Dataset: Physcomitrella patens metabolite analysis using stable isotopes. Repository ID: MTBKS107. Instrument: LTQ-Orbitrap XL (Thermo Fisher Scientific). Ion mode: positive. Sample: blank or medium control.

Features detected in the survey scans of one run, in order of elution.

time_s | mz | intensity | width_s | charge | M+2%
1097 | 356.192 | 5.7e3 | 16 | - | -
1097 | 152.017 | 5.2e3 | 80 | - | -
1097 | 404.249 | 4.4e3 | 16 | - | -
1097 | 230.946 | 3.2e3 | 464 | - | -
1099 | 209.048 | 8.7e3 | 16 | - | -
1099 | 268.176 | 4.3e3 | 68 | - | -
1099 | 248.186 | 3.3e3 | 112 | - | -
1102 | 198.128 | 5.2e3 | 49 | - | -
1102 | 323.989 | 4.9e3 | 397 | - | -
1102 | 282.228 | 3.6e3 | 250 | - | -
1102 | 200.978 | 3.2e3 | 18 | - | -
1102 | 274.159 | 3.2e3 | 60 | - | -
1112 | 599.391 | 5.1e3 | 10 | - | -
1115 | 195.084 | 9.7e3 | 31 | - | -
1118 | 198.121 | 4.3e3 | 63 | - | -
1118 | 578.380 | 3.6e3 | 26 | - | -
1118 | 219.149 | 3.5e3 | 370 | - | -
1120 | 217.957 | 6.1e3 | 31 | - | -
1120 | 376.039 | 3.3e3 | 200 | - | -
1125 | 386.239 | 1.9e4 | 10 | - | -
1125 | 628.195 | 5.3e3 | 750 | - | -
1125 | 198.123 | 4.6e3 | 76 | - | -
1133 | 322.222 | 6.7e3 | 55 | - | -
1133 | 448.276 | 4.0e3 | 21 | - | -
1133 | 835.238 | 3.8e3 | 107 | - | -
1141 | 228.986 | 4.4e3 | 128 | - | -
1146 | 197.092 | 3.4e3 | 494 | - | -
1149 | 599.391 | 4.0e3 | 10 | - | -
1151 | 292.175 | 4.7e3 | 52 | - | -
1154 | 219.170 | 1.2e4 | 10 | - | -
1154 | 174.112 | 9.5e3 | 10 | - | -
1154 | 264.144 | 4.3e3 | 24 | - | -
1154 | 253.220 | 3.3e3 | 281 | - | -
1157 | 204.967 | 6.4e3 | 449 | - | -
1157 | 200.979 | 3.3e3 | 44 | - | -
1159 | 179.128 | 4.3e3 | 26 | - | -
1162 | 195.084 | 1.4e4 | 18 | - | -
1162 | 296.970 | 7.6e3 | 339 | - | -
1162 | 152.017 | 5.0e3 | 39 | - | -
1162 | 577.997 | 4.0e3 | 18 | - | -
